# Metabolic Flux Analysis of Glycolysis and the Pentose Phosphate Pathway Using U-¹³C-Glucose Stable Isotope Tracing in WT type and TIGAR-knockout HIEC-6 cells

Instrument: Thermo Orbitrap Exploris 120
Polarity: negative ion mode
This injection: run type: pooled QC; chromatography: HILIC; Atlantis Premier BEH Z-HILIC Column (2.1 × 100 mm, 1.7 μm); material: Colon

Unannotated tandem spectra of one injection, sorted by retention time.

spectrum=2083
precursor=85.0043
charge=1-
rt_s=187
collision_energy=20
64.5964/90
66.4269/100
$$$$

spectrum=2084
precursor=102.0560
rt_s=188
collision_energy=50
63.6299/100
73.6950/92
76.1162/95
$$$$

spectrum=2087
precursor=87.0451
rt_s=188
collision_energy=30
53.8635/23
54.2663/20
55.2255/24
58.8301/21
64.8993/21
87.0451/100
$$$$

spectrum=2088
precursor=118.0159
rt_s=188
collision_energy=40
66.0097/7
74.0249/9
90.0100/27
100.9260/100
116.0301/3
118.0160/99
$$$$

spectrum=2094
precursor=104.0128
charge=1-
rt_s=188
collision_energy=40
58.0114/4
60.5155/5
62.4643/4
104.0129/100
$$$$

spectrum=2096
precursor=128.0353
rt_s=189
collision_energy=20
55.0741/2
128.0354/100
$$$$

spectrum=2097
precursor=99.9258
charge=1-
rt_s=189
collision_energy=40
61.9884/7
62.4935/3
71.9109/3
99.9258/100
$$$$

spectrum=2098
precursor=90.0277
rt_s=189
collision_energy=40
69.5577/11
90.0276/100
$$$$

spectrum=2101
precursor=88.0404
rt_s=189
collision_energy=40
60.6355/11
88.0405/100
$$$$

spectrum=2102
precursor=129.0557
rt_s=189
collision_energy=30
128.8716/100
129.0390/34
129.0562/44
$$$$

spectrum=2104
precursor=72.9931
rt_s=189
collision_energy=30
52.4972/42
72.9932/100
$$$$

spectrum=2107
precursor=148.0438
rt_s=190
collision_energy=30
52.0733/100
113.2718/79
117.2508/77
128.4263/86
$$$$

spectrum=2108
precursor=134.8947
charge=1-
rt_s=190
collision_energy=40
66.0098/3
93.0207/2
99.9259/5
108.0317/2
134.8948/100
$$$$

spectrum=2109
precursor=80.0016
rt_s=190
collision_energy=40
55.6628/2
80.0017/100
$$$$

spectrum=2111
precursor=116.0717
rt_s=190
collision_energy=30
99.9258/3
116.0717/100
$$$$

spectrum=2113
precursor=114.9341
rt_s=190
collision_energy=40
69.0534/2
71.0414/2
71.0501/3
84.9386/9
86.9539/3
97.9312/20
99.9258/14
114.9340/100
$$$$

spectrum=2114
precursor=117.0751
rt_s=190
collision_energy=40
99.9259/100
117.0753/8
$$$$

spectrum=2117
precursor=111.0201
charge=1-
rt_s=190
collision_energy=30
68.0254/7
92.9697/7
111.0201/100
$$$$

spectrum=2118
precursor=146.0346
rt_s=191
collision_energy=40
61.9884/42
66.0098/100
92.0129/11
118.0159/30
119.0237/29
146.0363/81
$$$$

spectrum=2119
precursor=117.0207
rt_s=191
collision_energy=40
99.9259/100
117.0208/21
$$$$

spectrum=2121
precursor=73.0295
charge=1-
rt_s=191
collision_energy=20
68.1845/100
$$$$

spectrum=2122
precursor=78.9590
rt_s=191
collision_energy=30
56.4319/17
62.3962/19
63.4567/16
65.1265/17
67.9849/18
78.9590/100
$$$$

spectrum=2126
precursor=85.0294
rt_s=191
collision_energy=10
57.0182/20
85.0295/100
$$$$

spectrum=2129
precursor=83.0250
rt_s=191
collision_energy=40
50.7919/5
67.7928/6
68.0017/6
77.7969/5
83.0252/100
$$$$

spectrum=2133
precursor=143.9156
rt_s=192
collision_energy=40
61.9884/100
99.9259/95
117.0210/21
128.8717/6
143.9160/17
$$$$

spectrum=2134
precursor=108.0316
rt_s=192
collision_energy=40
66.0098/74
108.0317/100
$$$$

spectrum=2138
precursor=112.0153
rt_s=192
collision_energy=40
62.4005/7
68.0016/20
112.0153/100
$$$$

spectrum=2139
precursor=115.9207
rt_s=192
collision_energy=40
99.9258/35
115.9207/100
$$$$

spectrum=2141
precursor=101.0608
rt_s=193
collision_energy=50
99.9260/25
100.9262/23
100.9339/100
100.9463/34
101.0608/53
$$$$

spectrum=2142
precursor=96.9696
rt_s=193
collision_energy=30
78.9591/100
96.9701/59
$$$$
